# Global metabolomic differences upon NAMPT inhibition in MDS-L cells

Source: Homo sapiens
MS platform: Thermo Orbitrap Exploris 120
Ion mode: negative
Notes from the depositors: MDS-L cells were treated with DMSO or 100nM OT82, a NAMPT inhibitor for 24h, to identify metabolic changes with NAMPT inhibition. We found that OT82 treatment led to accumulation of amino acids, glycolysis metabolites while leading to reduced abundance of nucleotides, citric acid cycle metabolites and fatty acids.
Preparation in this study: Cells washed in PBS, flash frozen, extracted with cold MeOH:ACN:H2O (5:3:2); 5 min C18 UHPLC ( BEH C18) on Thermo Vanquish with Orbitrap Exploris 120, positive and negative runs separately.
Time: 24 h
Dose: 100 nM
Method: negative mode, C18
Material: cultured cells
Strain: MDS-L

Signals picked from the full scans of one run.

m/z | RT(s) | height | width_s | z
254.852 | 223 | 1.2e5 | 9 | -
199.851 | 223 | 8.7e4 | 5 | -
185.045 | 223 | 6.6e4 | 2 | -
235.820 | 223 | 6.5e4 | 3 | -
219.852 | 223 | 5.4e4 | 8 | -
416.704 | 223 | 5.2e4 | 5 | -
135.945 | 223 | 5.0e4 | 5 | -
116.904 | 223 | 4.7e4 | 8 | -
222.121 | 223 | 4.3e4 | 5 | -
401.141 | 223 | 3.7e4 | 2 | -
159.942 | 223 | 2.8e5 | 12 | -
199.061 | 223 | 6.4e4 | 5 | -
611.384 | 223 | 6.0e4 | 5 | -
160.943 | 223 | 1.4e5 | 12 | -
158.871 | 223 | 1.2e5 | 3 | -
339.761 | 223 | 6.4e4 | 7 | -
218.852 | 224 | 2.9e5 | 9 | -
173.082 | 224 | 1.0e5 | 2 | -
396.764 | 224 | 6.8e4 | 4 | -
241.075 | 224 | 5.8e4 | 1 | -
702.597 | 224 | 4.6e4 | 4 | -
535.402 | 224 | 8.6e4 | 4 | -
169.087 | 224 | 5.1e4 | 9 | -
227.074 | 224 | 5.0e4 | 3 | -
249.985 | 224 | 4.3e4 | 4 | -
367.270 | 224 | 4.1e4 | 5 | -
160.938 | 224 | 4.0e5 | 12 | -
157.886 | 224 | 8.6e4 | 2 | -
154.966 | 224 | 8.3e4 | 6 | -
115.921 | 224 | 8.3e4 | 9 | -
257.846 | 224 | 2.5e5 | 11 | -
198.932 | 224 | 2.3e5 | 5 | -
72.993 | 224 | 1.6e5 | 4 | -
258.864 | 224 | 1.6e5 | 11 | -
84.951 | 224 | 1.1e5 | 3 | -
258.845 | 224 | 7.8e4 | 5 | -
222.125 | 224 | 7.5e4 | 6 | -
286.987 | 224 | 6.6e4 | 5 | -
165.056 | 224 | 4.4e4 | 2 | -
165.019 | 225 | 2.8e5 | 15 | -
